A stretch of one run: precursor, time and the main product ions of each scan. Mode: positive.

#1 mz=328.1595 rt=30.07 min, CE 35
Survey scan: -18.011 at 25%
116.9548 6
131.0657 5
135.0311 32
148.9674 100
166.0490 4
252.1232 5
269.1295 4
282.2563 5
283.2077 8
311.2799 6

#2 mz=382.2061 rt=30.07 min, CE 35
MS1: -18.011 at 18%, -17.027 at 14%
131.0953 5
149.1040 7
166.9150 24
194.2012 6
199.7790 4
205.0550 5
220.1434 6
234.1095 19
235.2474 9
236.1698 11
260.0760 6
277.8007 8
279.9738 4
292.1738 6
296.2930 9
302.0321 8
311.2421 10
320.3474 8
321.8351 11
323.1625 26
328.1743 9
328.9612 18
331.1284 5
336.3258 21
346.0981 20
352.0593 11
354.4373 9
364.1949 100
366.3445 7

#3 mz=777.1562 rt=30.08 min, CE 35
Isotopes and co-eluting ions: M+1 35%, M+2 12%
571.0161 11
572.1988 34
647.0826 16
648.1191 100
702.0653 19
760.2549 10

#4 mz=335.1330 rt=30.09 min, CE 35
126.9166 9
136.9756 100
137.9986 22
154.8864 11
173.0201 65
190.9641 10
261.1514 5
273.2288 6
289.0288 6
299.2122 7
316.3400 23
317.1119 71

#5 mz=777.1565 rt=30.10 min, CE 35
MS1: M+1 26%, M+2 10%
559.1198 6
571.1385 35
646.4282 15
647.1196 100
701.1854 18
759.3304 7

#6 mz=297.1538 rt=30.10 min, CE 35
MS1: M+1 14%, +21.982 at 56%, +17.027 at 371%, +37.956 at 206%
221.0853 8
235.1868 4
237.2132 15
239.1722 9
251.1398 23
252.2352 5
253.1434 7
255.1429 8
261.2120 10
279.2293 100
288.0540 8

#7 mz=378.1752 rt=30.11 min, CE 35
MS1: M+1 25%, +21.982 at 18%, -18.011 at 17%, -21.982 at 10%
116.0749 8
125.0561 8
137.0089 33
163.0610 8
180.8787 84
197.9714 9
199.0573 8
200.0272 5
211.0353 8
212.0990 8
215.1448 12
216.1348 16
217.0547 26
229.9691 5
237.0655 5
239.0585 11
239.8452 5
246.9274 7
248.9301 7
251.8709 15
258.1049 13
262.0830 5
265.1046 14
276.0648 9
289.1945 5
306.9865 21
318.2961 21
329.0540 28
333.1178 8
334.2075 5
343.2792 9
345.3643 11
361.2364 100
362.8866 20
369.1270 33

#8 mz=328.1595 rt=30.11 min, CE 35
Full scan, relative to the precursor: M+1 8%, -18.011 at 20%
116.9367 6
121.0845 6
131.0085 9
134.9622 23
148.8391 100
222.1380 5
234.0320 5
251.9807 8
267.9696 6
270.1955 7
283.0329 9
293.1011 11
296.8383 6
300.6726 7
310.1103 60
310.9843 32

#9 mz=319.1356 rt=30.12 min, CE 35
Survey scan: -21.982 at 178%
157.0576 100
184.9125 6
273.1438 8
301.1200 35

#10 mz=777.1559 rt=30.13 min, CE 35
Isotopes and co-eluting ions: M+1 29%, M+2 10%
559.1214 5
571.0995 34
646.2589 8
647.1429 100
701.0306 17
759.2352 8

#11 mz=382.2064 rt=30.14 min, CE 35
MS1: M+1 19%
132.1447 5
157.0434 21
166.9046 48
170.8971 7
185.1691 4
193.9413 8
220.2565 5
223.8665 8
233.1774 5
235.2643 10
236.1718 5
247.0438 5
248.2979 12
260.0303 7
278.2352 7
281.0913 6
287.3330 7
292.1154 7
311.0171 22
316.2460 13
321.9593 10
323.1625 21
324.2853 10
328.1991 25
335.0475 6
336.3573 10
346.9121 18
364.2189 100
365.0706 9
372.8913 6

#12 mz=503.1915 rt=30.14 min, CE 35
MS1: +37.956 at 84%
195.1983 5
341.1293 100

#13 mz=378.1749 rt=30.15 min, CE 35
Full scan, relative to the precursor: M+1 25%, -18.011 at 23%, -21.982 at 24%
123.1272 5
137.0285 38
142.0136 12
179.8191 14
181.0520 87
198.0678 5
216.1499 10
217.0612 20
230.1601 4
247.1338 13
248.2270 6
251.1629 8
253.8595 13
258.1055 7
265.0039 13
275.8413 24
294.1612 6
297.1607 14
307.1148 13
318.0106 16
318.7524 4
319.7497 10
322.1497 4
325.1633 10
330.1991 4
342.1740 24
346.3003 4
360.4393 100
361.1064 86
363.2241 4
369.2191 36

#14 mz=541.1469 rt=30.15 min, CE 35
395.1346 16
453.2177 17
463.1964 37
497.2298 100

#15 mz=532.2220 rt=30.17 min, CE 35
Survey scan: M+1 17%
166.9934 10
233.0352 14
281.1802 6
299.2595 15
317.2318 16
335.1713 41
350.3208 9
352.7375 100
414.2517 7
416.4364 6
479.0912 6
496.1147 17
496.9638 5
514.0822 20
514.9508 7

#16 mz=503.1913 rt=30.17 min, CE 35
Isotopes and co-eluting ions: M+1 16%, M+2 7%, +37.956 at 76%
341.1057 100

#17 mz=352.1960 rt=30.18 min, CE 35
144.9005 31
147.1006 5
155.0539 100
160.0872 5
172.9432 4
177.9001 4
189.0612 8
190.2341 9
202.2357 5
223.0092 5
286.1580 11
307.2142 16
316.1134 17
316.8469 6
324.2696 15
334.0978 54
334.9411 11

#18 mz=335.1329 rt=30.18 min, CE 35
122.9944 5
126.9742 10
137.0543 30
154.9480 26
173.0100 90
191.0834 13
195.0634 8
212.7802 7
254.1396 7
255.1307 7
261.2061 7
275.0445 7
280.9954 5
289.0417 7
299.1671 17
316.2942 14
317.0546 100
325.8713 11

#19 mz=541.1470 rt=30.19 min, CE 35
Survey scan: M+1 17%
395.1807 19
453.2278 16
463.2644 34
497.1992 100

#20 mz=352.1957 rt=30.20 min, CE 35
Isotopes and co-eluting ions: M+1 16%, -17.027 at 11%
108.9978 9
127.1286 8
145.1055 9
155.0732 100
171.0883 4
178.1694 5
190.1579 7
208.0780 7
234.0945 7
237.0023 6
262.8704 7
264.3049 6
271.8967 11
283.9563 11
286.0894 13
290.2916 6
294.9777 4
298.9393 5
306.1733 7
307.0073 10
316.2415 5
322.0883 8
323.1483 4
332.1197 7
334.0279 54
335.0290 20
338.2358 4
343.2092 18

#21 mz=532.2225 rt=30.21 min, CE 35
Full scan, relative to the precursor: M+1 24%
167.0293 5
172.8257 4
235.1371 6
281.1039 6
298.8877 11
317.1418 14
334.9962 85
352.2141 19
352.9315 100
358.7146 4
513.7644 14
514.3848 11
523.4214 4

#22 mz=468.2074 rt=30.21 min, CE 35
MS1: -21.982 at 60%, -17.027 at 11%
137.1706 8
149.0630 49
166.9225 46
205.1969 11
231.0167 32
248.7899 43
257.1834 8
270.7534 23
288.8903 54
293.1064 4
297.2095 7
306.1185 15
322.2772 4
327.1066 6
335.8022 9
349.9693 4
378.2340 13
379.0884 75
389.0926 4
390.2804 5
396.2096 9
397.0221 100
414.0782 14
414.9111 71
432.3821 26
433.0579 22
450.4624 14
451.2096 19
459.1557 7

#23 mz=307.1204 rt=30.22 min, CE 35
112.0284 5
123.0283 4
130.9886 4
133.0129 5
145.0628 34
159.0537 9
161.0704 13
163.0765 6
177.0671 59
185.2177 6
189.0486 6
199.1517 4
205.0192 16
211.9618 6
225.1936 5
229.2103 5
230.9987 8
233.1635 10
235.1987 7
243.1761 11
245.1225 14
247.0992 36
249.0739 7
261.0950 10
263.0601 9
271.1772 11
289.2073 100

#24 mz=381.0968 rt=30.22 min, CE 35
155.0946 7
219.1811 13
233.1774 5
235.0999 33
251.2563 6
265.3264 6
277.1414 30
319.1775 8
322.0718 10
327.2522 6
335.1611 20
337.2054 9
345.0866 13
349.8517 4
361.0408 4
363.0637 100
371.8927 8
374.4605 5

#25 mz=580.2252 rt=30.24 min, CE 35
189.2228 4
236.1432 5
239.2287 100
245.1760 4
261.1144 5
289.2119 4
299.3365 7
311.2703 18
313.3666 10
347.2989 5
366.9843 25
375.0136 5
398.0583 6
405.3510 4
406.2332 6
418.0011 18
430.0326 9
431.7125 22
447.3134 69
448.3139 68
459.4429 4
460.1109 5
478.4386 7
482.3068 20
489.2981 10
490.1426 40
494.1990 6
502.3000 7
515.1077 11
534.2379 26
544.7993 74
562.2661 57
562.9887 16

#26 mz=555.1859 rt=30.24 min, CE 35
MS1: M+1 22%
163.0628 20
253.0588 100
271.0523 63
289.1188 31
519.1223 17
537.1830 84

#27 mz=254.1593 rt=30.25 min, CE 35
209.0200 100

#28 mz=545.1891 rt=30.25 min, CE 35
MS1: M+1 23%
168.0040 9
171.0531 14
188.9860 8
201.1591 7
233.0785 6
344.7094 7
351.0429 6
357.0747 13
360.9811 5
363.0482 24
365.3021 39
368.1456 9
369.2146 70
372.2910 8
377.4618 12
383.2050 19
393.2682 9
395.8280 9
411.3089 7
415.0533 25
421.3049 8
425.0782 23
426.9982 7
428.2410 7
454.3928 6
455.2092 17
465.1401 17
470.3735 7
499.2463 20
500.2036 26
501.2278 52
509.2547 6
513.0734 8
526.6882 100
527.4661 38
535.9465 39

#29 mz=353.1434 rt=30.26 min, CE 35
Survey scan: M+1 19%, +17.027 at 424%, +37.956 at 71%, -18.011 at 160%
141.1498 28
143.1537 4
145.1185 5
149.1980 8
155.9330 18
168.1950 5
169.7909 4
179.1089 5
189.1383 8
191.1094 12
202.8951 8
209.0081 5
220.9062 5
223.1117 4
233.0968 5
237.1841 32
243.1612 6
251.0114 6
263.2794 7
277.2020 6
283.0761 5
290.9566 11
294.9842 30
303.2235 11
307.1763 58
308.9785 13
311.1051 11
317.2244 32
320.6884 6
335.1686 100
336.2059 4
338.2264 8

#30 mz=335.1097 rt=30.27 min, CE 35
126.9177 6
136.9995 21
154.9846 24
173.0918 63
191.0589 11
195.0293 4
255.0681 5
272.9805 5
289.1133 7
299.0244 15
317.0204 100

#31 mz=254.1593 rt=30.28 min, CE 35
209.0301 100

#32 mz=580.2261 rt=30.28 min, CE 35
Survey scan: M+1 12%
235.1669 13
239.1196 57
271.2376 8
351.2019 5
367.0954 10
377.0500 7
378.3831 5
382.4694 4
400.9399 6
404.1108 5
406.0676 8
418.1403 19
434.1137 17
445.1718 5
447.1847 100
448.2164 12
461.9724 8
474.2921 4
478.3018 5
489.3879 37
490.2661 10
494.3082 8
504.4171 5
505.1396 4
526.8503 19
534.0167 5
544.4219 10
545.0903 38
559.4793 11
561.4517 13
562.4815 32
563.1985 18

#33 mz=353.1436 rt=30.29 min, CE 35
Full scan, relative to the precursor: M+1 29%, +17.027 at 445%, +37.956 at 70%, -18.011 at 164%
140.9236 9
155.1344 9
155.8155 4
166.9176 6
190.9665 13
209.0456 5
215.0796 6
236.9137 5
254.9522 5
257.3052 5
265.2302 7
266.9126 4
273.1642 6
283.1306 4
289.0532 7
294.9050 5
297.0320 4
303.1089 5
307.1579 26
317.2183 13
325.2145 18
335.1801 100
336.2224 4
338.0364 17
344.1722 9

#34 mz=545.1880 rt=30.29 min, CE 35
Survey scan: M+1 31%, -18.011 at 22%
179.0404 11
187.0114 12
189.1596 43
207.0419 43
316.9354 24
321.1157 16
322.8567 25
339.0637 22
346.3943 16
350.9280 16
357.0316 35
365.2496 25
369.3649 27
373.0156 12
382.2858 19
383.1575 26
390.2840 12
393.1552 12
398.1959 17
402.9210 9
411.2448 10
413.1323 10
415.2661 43
425.4180 12
445.2129 11
453.1506 12
454.3959 11
455.7792 19
465.2498 27
501.3055 91
509.3050 12
511.7390 12
523.2816 18
526.9632 100
527.9166 18
535.6444 11

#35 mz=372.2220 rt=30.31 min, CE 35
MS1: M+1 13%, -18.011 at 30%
164.9772 100

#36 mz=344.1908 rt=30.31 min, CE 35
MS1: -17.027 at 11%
164.9731 100
326.0748 7
326.7693 28

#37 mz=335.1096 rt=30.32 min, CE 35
126.9262 6
136.9801 13
155.0785 26
172.9673 78
191.0464 15
245.1630 4
281.1574 5
289.0845 10
299.0663 15
317.0490 100

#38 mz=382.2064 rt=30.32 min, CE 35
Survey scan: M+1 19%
167.0432 13
168.0323 10
171.1007 11
176.9908 15
189.1884 13
195.0106 35
203.2375 6
221.1923 17
253.0544 4
291.1407 5
292.9233 7
302.1173 10
311.2130 20
323.2664 5
329.2823 12
330.2961 6
336.9508 6
339.2118 13
355.1559 7
365.1417 100
365.9260 9

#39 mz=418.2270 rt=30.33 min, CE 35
239.0194 100
400.3304 4
400.9980 10

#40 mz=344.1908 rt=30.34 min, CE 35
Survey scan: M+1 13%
165.0099 100
326.7606 32

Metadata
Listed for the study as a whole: Petroselinum crispum, blank sample
Acquired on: LTQ-FT (Thermo Fisher Scientific)
Sample: cultivar: Paramount; organism: Petroselinum crispum; tissue: shoot; treatment: greenhouse grown, 15N labeled
Title: LC-MS analysis of parsley
